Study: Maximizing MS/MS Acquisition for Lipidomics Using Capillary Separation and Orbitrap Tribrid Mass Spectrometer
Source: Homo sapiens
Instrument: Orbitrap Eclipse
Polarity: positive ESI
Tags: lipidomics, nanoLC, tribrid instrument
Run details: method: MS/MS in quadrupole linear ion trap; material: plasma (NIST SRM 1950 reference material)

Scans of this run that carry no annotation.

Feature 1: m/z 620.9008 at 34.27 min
strong (>30%): 264.3090 265.2461 266.2300 412.4970 412.8660 454.7330 469.8490 496.9080 511.8920 538.8600
medium (5-30%): 254.3131 356.6790 427.9561 455.0901 483.9041 514.8880 525.9220 602.6210

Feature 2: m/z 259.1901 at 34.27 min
strong (>30%): 57.0131 68.9790 101.0220 111.0240 123.0050 217.0811 241.1111
medium (5-30%): 44.9640 71.0771 95.1240 129.0451 147.0270 148.8600 161.0950 173.0160 175.0670 184.9831 202.9080

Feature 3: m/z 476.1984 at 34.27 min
strong (>30%): 142.0300
medium (5-30%): 88.0060 149.0901 202.1671 222.1120 222.9430 224.9060 226.0600 227.0350 239.8280 241.1920 241.9930 296.9910 298.0471 300.9570 301.9460 371.0901 372.1551

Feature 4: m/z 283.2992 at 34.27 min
strong (>30%): 88.0881 142.0110
medium (5-30%): 55.0171
weak (<5%): 57.0341

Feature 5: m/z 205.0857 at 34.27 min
strong (>30%): 123.9130 148.9831 149.9030 165.0951 178.0010
medium (5-30%): 44.9030 56.9561 93.1011 105.1050 108.1261 114.9460 120.9551 122.0531 134.9621 159.0361 160.1570 163.8621 188.0001

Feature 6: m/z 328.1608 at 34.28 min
strong (>30%): 99.0670 221.0440 238.9960
medium (5-30%): 56.9600 68.9981 72.0900 72.9810 81.0050 85.0440 91.0910 152.9221 153.9821 225.0780 230.0450 233.2720 233.9121 234.2700 310.1080

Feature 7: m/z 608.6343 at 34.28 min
strong (>30%): 268.2661 340.3600 496.2510 590.6721
medium (5-30%): 97.0720 268.7010 439.2701 440.2231 495.3881 552.3370 573.6150
weak (<5%): 69.0800 95.0590 337.3120 383.0460 496.9040 509.1571 591.2751

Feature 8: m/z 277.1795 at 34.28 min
strong (>30%): 59.9330 222.0491 236.0791
medium (5-30%): 56.9120 58.0851 81.1050 86.0200 128.9881 147.0291 158.0420 176.9871 180.0230 188.0140 204.1000 205.2270 218.8910 235.0791 261.1160

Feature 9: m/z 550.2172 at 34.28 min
strong (>30%): 356.7760 384.8360 426.9150 468.8351
medium (5-30%): 220.9230 223.1060 225.9801 227.1090 239.0960 239.9050 241.1140 242.0460 301.0720 301.9990 372.0871 384.0540 497.2100 510.9030

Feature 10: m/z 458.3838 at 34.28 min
strong (>30%): 127.0940 203.1781 308.2141
medium (5-30%): 74.0091 81.0331 102.0831 109.1230 146.8640 181.0860 185.0651 191.0351 199.0190 276.2500 315.1520 389.8430 402.1330 412.2710 441.2790

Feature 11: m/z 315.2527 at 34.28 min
strong (>30%): 54.9220 56.9061 70.9940 81.0171 102.1201 139.1290 140.1840 150.0070 204.0090 216.0341 227.1531
medium (5-30%): 69.0750 96.9911 121.9580 123.0531 175.9911 191.9230 202.9110

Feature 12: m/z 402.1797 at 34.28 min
strong (>30%): 99.0680 100.0331 222.1461 225.0440 226.0231 239.1440 240.0701 296.1320 300.0840
medium (5-30%): 73.0100 148.9580 150.0130 167.0120 171.0580 221.0530 227.9620 295.0341 313.9320

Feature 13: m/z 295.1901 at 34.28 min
strong (>30%): 225.0190
medium (5-30%): 57.0150 72.9441 91.0551 227.0810
weak (<5%): 221.1060 228.9910 249.2021 277.1730

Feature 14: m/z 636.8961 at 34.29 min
strong (>30%): 264.2331
medium (5-30%): 250.2280 252.1740 282.2680 384.7281 428.8280 470.8430 512.8280 554.8990 618.7051
weak (<5%): 356.7161 358.6971 386.8020 400.6960 484.9160 511.8120 600.5920 601.4971

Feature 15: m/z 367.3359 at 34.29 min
strong (>30%): 197.1010
medium (5-30%): 56.9210 58.9900 68.9700 81.0180 83.0530 95.0490 97.1000 144.9890 147.1331 159.0771 349.2791
weak (<5%): 105.0810 109.1290 111.1370 117.1520 123.1580 187.0300

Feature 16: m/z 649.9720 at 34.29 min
strong (>30%): 264.2921 265.2570 549.8870
medium (5-30%): 111.1461 252.1730 253.2740 263.2520 282.2030 283.3221 396.7280 423.8951 465.9080 484.0950 497.7640 507.8830 522.9321 619.6810 631.6970

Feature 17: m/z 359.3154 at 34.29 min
strong (>30%): 99.0530 100.0891
medium (5-30%): 54.9090 57.0281 70.9840 73.0550 81.0871 85.0671 91.1120 95.0350 109.0561 123.0351 177.0770 270.1250 288.9661 325.3860 341.0291 341.3860

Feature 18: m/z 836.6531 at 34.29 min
strong (>30%): 184.1470 654.6440 778.6680
medium (5-30%): 86.0780 146.9700 185.1240
weak (<5%): 361.2041 362.2270 476.4590 477.4550 614.6160 655.2781

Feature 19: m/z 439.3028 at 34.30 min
strong (>30%): 327.0660 383.1320
medium (5-30%): 379.2820
weak (<5%): 71.0030 81.0161 85.1050 95.1321 102.1400 383.7031 421.4090

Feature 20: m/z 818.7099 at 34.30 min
strong (>30%): 184.0231
medium (5-30%): 184.9901 186.0760 759.5740 818.7210
weak (<5%): 86.0330 187.0920 635.5170 659.5980

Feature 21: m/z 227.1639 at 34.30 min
strong (>30%): 54.9381 83.1131
medium (5-30%): 57.0400 72.9501 100.1200
weak (<5%): 69.0330 71.0901 79.0600 81.0520 95.1090 97.1240 107.0971 108.0991 120.0370 121.0970 171.0441 199.1300 209.1380

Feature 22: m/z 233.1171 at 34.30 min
strong (>30%): 56.9271 68.9680 104.9370 120.9830 135.1060 145.0620 149.0600 158.9630 177.0870 186.9981 191.1290 205.0450
medium (5-30%): 95.0501 109.0780 163.0481 173.0730 178.0900 215.1710

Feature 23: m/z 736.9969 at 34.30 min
strong (>30%): 184.0891 468.8961 658.9390
medium (5-30%): 195.2171 356.6520 384.7740 426.8831 439.4451 442.6501 483.8530 496.3910 510.6511 511.0800 525.8240 553.7210 570.8140 601.5881 620.0700

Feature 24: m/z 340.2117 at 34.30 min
strong (>30%): 56.9481 97.0530 100.1380 102.0461 210.2170 213.0071 249.1500 283.2310 284.0670
medium (5-30%): 68.9930 70.0010 95.0001 149.1540 182.1640 209.2251 227.1930 305.2360 322.1360

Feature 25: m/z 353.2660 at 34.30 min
strong (>30%): 56.9540 59.0340 83.0290 85.0481 95.1020 97.1080 98.9850 123.0651 149.1100 177.1260 283.0460 297.2840
medium (5-30%): 99.8850 134.9840 137.0260 233.1730 317.0650 335.1480

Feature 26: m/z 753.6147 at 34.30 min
strong (>30%): 184.0531
medium (5-30%): 185.0381 186.0730 570.5521

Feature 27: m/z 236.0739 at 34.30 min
strong (>30%): 57.0011 95.1050 141.0880 180.1070 219.0690
medium (5-30%): 55.9550 57.9840 76.9780 104.1340 105.0110 107.0130 133.0650 135.0320 179.1060
weak (<5%): 89.0511 159.0501 163.1401 171.1051

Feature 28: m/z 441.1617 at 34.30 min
strong (>30%): 99.0171
medium (5-30%): 56.9890 83.0561 159.0660 181.0380 352.1050 356.8250 370.6750 381.1960
weak (<5%): 95.0790 123.0510 127.1300 134.9971 265.1850 315.2440 371.1370 385.2101 398.7950

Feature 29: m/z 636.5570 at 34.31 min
strong (>30%): 264.2810
medium (5-30%): 252.2520 282.2480 337.2931 339.3470 601.5891 618.6691
weak (<5%): 184.0521 268.1951 278.2980 384.7810 428.6620 442.7420 470.8760 600.7430

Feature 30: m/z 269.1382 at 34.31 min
strong (>30%): 54.9290 56.9990 99.1210 100.0710
medium (5-30%): 55.8961 71.0420 80.9170 83.1150 88.0430 95.1170 108.9980 111.1490 123.0830 157.9250 200.0990 214.0530 228.0020 252.1540

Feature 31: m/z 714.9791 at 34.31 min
strong (>30%): 383.8990 425.7600 467.9740 509.9761 513.9030 542.0320 577.9641 605.0491
medium (5-30%): 355.9970 382.7320 398.9380 466.8300 482.6600 483.0021 494.7391 562.9820 563.8830 590.9370

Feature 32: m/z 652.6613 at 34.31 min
strong (>30%): 266.2900 284.2720 384.8410 468.8150 510.9561 525.9230 553.0961 634.7401
medium (5-30%): 356.7180 357.0930 368.2730 400.0340 426.9380 441.7061 483.7860 557.8390 584.8900 616.8080

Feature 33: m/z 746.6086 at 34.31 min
strong (>30%): 184.0161
medium (5-30%): 146.8990 184.9730 287.2461 601.5490 623.4421
weak (<5%): 125.0141 606.5380 623.8560

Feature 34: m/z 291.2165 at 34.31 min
strong (>30%): 56.9420 121.0440 123.0141
medium (5-30%): 59.0700 80.9821 85.0441 95.0340 96.8880 135.1460 151.0300 158.9271 196.9071 197.2330 199.1040 212.9400 231.0150 249.1160 273.1040

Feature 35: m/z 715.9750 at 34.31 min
strong (>30%): 385.7210 427.9880 442.8470 469.8700 484.9740 511.8660 543.8600 579.8380 607.0580
medium (5-30%): 356.7980 357.7041 384.6951 399.9230 401.7261 426.9100 468.8430 515.8770 564.9840

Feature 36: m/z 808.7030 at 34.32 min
strong (>30%): 184.0851
medium (5-30%): 86.0490 146.9711 264.2401 603.5770 625.5710 749.5151
weak (<5%): 185.0070

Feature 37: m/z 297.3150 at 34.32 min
strong (>30%): 224.9971 226.9870
medium (5-30%): 54.9230 56.9710 68.9800 72.9890 81.0370 82.9950 85.0830 91.0470 93.0380 95.0790 97.0831 121.1621 226.0040 229.0181 279.1790 282.9270

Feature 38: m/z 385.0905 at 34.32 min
strong (>30%): 221.0940 225.0611 239.0080 356.7740
medium (5-30%): 72.9921 91.0710 99.1340 148.9821 166.9841 227.0361 295.0851 299.0020
weak (<5%): 102.1020 123.0960 159.8870 281.0301 313.1400 358.7020

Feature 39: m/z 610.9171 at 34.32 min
strong (>30%): 355.0490 356.0750
medium (5-30%): 72.9871 91.0820 167.0040 221.1040 222.0621 238.9851 240.0830 286.1100 299.2830 299.9640 355.3760 442.0330 468.7900 510.9630 514.8270 542.8190

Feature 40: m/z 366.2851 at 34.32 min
strong (>30%): 56.9480 58.9830 101.0760
medium (5-30%): 81.0620 83.0750 84.9410 88.0260 97.0641 99.0430 109.0980 111.0721 114.9410 142.0381 156.8741 177.1370 265.3090 306.2900 349.2550

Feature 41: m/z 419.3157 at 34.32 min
strong (>30%): 57.0160 71.0300 85.0720 148.9830 149.9450 151.0121 171.0450 172.0781 184.1410
medium (5-30%): 72.0500 86.0100 97.0571 109.1320 145.1541 207.0410 361.1980 385.3640 403.0060

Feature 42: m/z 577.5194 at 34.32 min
strong (>30%): 67.0140 68.9310 71.0890 80.9920 95.1190 97.0051 108.9810 123.1051 239.1350 265.1771 559.5301
medium (5-30%): 111.0611 247.0800 269.3101 321.2801 354.9250 521.4500 536.0211

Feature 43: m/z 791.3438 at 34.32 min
strong (>30%): 184.0720 315.3560
medium (5-30%): 147.0850 314.2740 651.5730 733.7661 775.3110
weak (<5%): 86.0030 124.9341 262.1650 314.7840 427.2610 563.2940 570.5740 607.7371 609.6400 612.7190 762.6120

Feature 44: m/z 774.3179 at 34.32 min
strong (>30%): 384.7700 426.8460 468.8441 483.9330 511.0340 514.8030 542.9490 578.9950 605.9760 716.0181
medium (5-30%): 356.8770 399.7411 400.8370 441.8290 526.8801 553.0211 592.0180 593.5440

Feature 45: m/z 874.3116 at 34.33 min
strong (>30%): 314.3420
medium (5-30%): 184.0741 464.1150 816.0231
weak (<5%): 104.0680 286.1501 310.2770 343.2660 363.6630 387.9320 436.8391 456.0311 501.9250 523.3420 575.6431 753.9490 814.3801 815.4890

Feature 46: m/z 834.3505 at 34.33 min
strong (>30%): 184.0300
medium (5-30%): 86.0851 146.9280 355.1660 357.0790 651.5421 775.4910
weak (<5%): 221.0641 284.9890 299.0280 301.1451 356.0051 629.5540 652.0021

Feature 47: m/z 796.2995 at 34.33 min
strong (>30%): 184.1071
medium (5-30%): 86.0170 185.0730
weak (<5%): 104.1120 125.1360 146.9470 243.0941 508.6761 574.3691 614.5290 738.5391

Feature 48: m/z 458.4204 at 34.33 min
strong (>30%): 127.1220 203.1400 308.3430
medium (5-30%): 71.0140 88.1070 109.1021 138.9720 153.0500 181.0940 199.0850 209.1360 285.9641 315.0661 352.0641 356.8871 358.7850 402.4191 439.7570

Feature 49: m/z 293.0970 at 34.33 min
strong (>30%): 100.9880 123.0380 149.0010
medium (5-30%): 56.9840 58.9780 71.0100 95.0460 109.0570 177.1771 180.9531 191.0800 196.9200 205.0860 209.2590 233.1020 236.8730 251.0251 275.2281

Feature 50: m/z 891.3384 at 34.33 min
strong (>30%): 86.0040 623.5200 747.5870 806.6490
medium (5-30%): 146.9340 228.2050 305.8190 366.7490 387.3470 502.1521 509.2130 565.4990 601.3491 620.5601 639.7130 833.6040 874.3260 891.3350

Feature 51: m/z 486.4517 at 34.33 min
strong (>30%): 59.9790 102.0651
medium (5-30%): 74.0440 88.0110 123.0351 171.0750 185.1870 189.0600 219.0501 349.0950 357.6800 399.2630 403.1750 404.7260 409.4700 415.1651 433.3641 451.2290

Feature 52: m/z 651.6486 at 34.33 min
strong (>30%): 551.9420 633.7410
medium (5-30%): 264.3190 282.3220 283.3101 300.2891 301.2310 303.1530 338.2770 425.6500 440.9230 467.8391 483.0450 509.9370 524.9271 583.9790 598.3130 615.6900

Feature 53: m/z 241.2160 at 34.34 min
strong (>30%): 54.8960 56.9621 69.0300 71.0050 97.1330 104.9081 109.0320 111.1341 121.1341 125.1190 159.0450 181.1310 185.0590 199.0710 223.0590
medium (5-30%): 80.9361 195.1170 213.1950

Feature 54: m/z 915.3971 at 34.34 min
strong (>30%): 830.6900
medium (5-30%): 88.0520 151.1240 253.1821 283.8730 359.2240 452.1731 506.4810 567.2030 578.6940 647.5001 656.7671 698.8190 721.3600 771.6010 781.1401 831.3181 855.3350

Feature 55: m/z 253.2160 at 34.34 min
strong (>30%): 56.9920 69.0241 80.9830 94.9980 97.0780 98.9960 123.0150 141.0650 179.1000 197.0961
medium (5-30%): 54.9060 59.0280 66.9890 83.0810 85.0060 155.0221 159.0780 211.0850

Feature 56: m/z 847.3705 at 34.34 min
strong (>30%): 148.9750 166.9560 184.1071 221.0860 225.0540 227.0130 239.0611 240.1451 241.1080 299.0421
medium (5-30%): 222.1350 223.1100 225.9810 295.1170 296.1220 297.0081 301.0080 369.0800

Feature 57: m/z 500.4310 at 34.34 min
strong (>30%): 73.9700
medium (5-30%): 74.9840 102.0840 123.0810 139.1461 159.0630 202.1060 203.0760 254.9560 263.1951 265.1530 325.7340 381.2160 385.3140 399.1800 421.3061 427.2811 445.5021

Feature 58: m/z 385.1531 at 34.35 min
strong (>30%): 223.1140 225.0311 226.0840 227.0780 241.0621 301.0810
medium (5-30%): 72.9790 91.0100 148.9620 167.0680 221.0031 222.0890 228.8801 239.0970 240.2070 297.0550 298.9590 358.7350

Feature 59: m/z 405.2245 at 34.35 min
strong (>30%): 56.9771 148.9270 225.0021 225.9840 227.0380 228.0880 242.1001 297.1041 298.1890 363.2511
medium (5-30%): 110.9770 123.0130 202.1840 222.1191 223.9370 229.8830 240.1010 240.9740

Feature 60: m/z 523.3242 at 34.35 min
strong (>30%): 104.0960 184.0410 463.3320 505.3241
medium (5-30%): 56.9840 71.0820 80.9880 86.0211 95.0771 105.1181 123.1121 127.0200 180.9580 185.0101 207.1640 211.2690 237.0510 380.3521

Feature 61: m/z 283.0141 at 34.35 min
strong (>30%): 88.1210 142.0450
medium (5-30%): 54.9520

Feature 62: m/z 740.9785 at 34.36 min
strong (>30%): 184.0541 409.6501 451.9750 508.7560 535.9061 617.8961
medium (5-30%): 185.0880 186.0321 299.0181 381.7690 424.1240 424.7271 465.6750 493.5980 493.9620 544.8651 603.3651 618.3560

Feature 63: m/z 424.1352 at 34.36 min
strong (>30%): 98.9751
medium (5-30%): 352.0441 353.7810
weak (<5%): 54.9321 56.9740 82.9921 85.0301 88.9440 101.0021 102.0920 156.9621 230.9031 284.2740 407.1290 409.8291

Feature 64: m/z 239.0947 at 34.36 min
strong (>30%): 222.0200
medium (5-30%): 44.9870 56.9370 69.0251 88.9760 92.0980 97.9710 103.0030 107.0890 152.1111 152.9571 158.0210 160.8430 170.0360 179.9541 184.0591 194.0851 211.9781

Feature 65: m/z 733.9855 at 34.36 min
strong (>30%): 184.0620 384.7230 426.8290 483.9240 510.9320 514.7141 542.8491 578.7930
medium (5-30%): 356.9470 386.8581 426.4010 442.8850 468.9580 472.8550 510.5581 526.9110 582.6180 715.8590

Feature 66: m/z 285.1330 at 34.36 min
strong (>30%): 88.0710 99.0270 142.0690 143.0721 144.0880 268.9540
medium (5-30%): 54.9100 56.9870 62.9920 69.0510 71.0190 85.0881 89.0280 122.9790 124.9160 159.9150 267.1710 270.7800

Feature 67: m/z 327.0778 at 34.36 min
strong (>30%): 99.0460 221.1330 238.9451
medium (5-30%): 56.9190 71.0200 72.8960 91.0660 95.1231 123.1281 172.0100 216.1451 220.7490 225.0590 230.0051 234.1530 243.9591 251.8710 310.3610

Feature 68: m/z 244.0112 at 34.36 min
strong (>30%): 69.0210 114.9820
medium (5-30%): 73.0400 97.0001 114.0100 161.9751 164.0600 218.0180 228.0931
weak (<5%): 83.0150 83.9870 105.0480 109.1340 110.9610 119.0450 131.9030 134.0940 229.1090

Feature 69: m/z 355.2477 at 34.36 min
strong (>30%): 73.0160 91.0980 284.9791
medium (5-30%): 56.9790 249.1780 267.1180 268.9221
weak (<5%): 71.0981 80.9861 92.9771 95.0640 96.9731 123.0041 149.0981 193.1851 239.0600 277.2061 302.8640

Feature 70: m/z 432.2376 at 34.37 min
strong (>30%): 119.0861 135.0311
medium (5-30%): 98.9520 133.0370 167.1100 281.1040 360.9820 361.9610
weak (<5%): 69.0300 73.0110 158.9110 164.9381 200.9171 341.2410 346.1120 414.1470 414.7240 415.1600

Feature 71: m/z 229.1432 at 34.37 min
strong (>30%): 100.0461
medium (5-30%): 69.0600 88.1200 114.0240 115.0800
weak (<5%): 54.9661 83.0690 105.0640 108.0020 142.0770

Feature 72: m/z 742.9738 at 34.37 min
strong (>30%): 184.0170 411.6981 468.7841 495.9041 510.8650 537.9700 619.8370
medium (5-30%): 425.9550 426.6890 440.6740 453.7940 467.9181 509.6540 510.1151 524.8691 536.9400 577.6431 578.0060

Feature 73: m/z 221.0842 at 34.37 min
strong (>30%): 148.9371
medium (5-30%): 44.9250 56.9830 72.9471 74.9890 91.0561 93.0020 95.0500 121.1050 177.0361 181.1521 205.0730 208.9810
weak (<5%): 69.0600 109.0720 135.0590 163.1250 210.8561

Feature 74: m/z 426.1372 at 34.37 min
strong (>30%): 229.0470 271.0070 355.7050
medium (5-30%): 58.9720 101.0190 184.0860 284.7400 289.1030 314.3390 349.0031 349.3650 354.7431 356.4120 369.8480 383.7701 397.6950 408.9400
weak (<5%): 357.7811
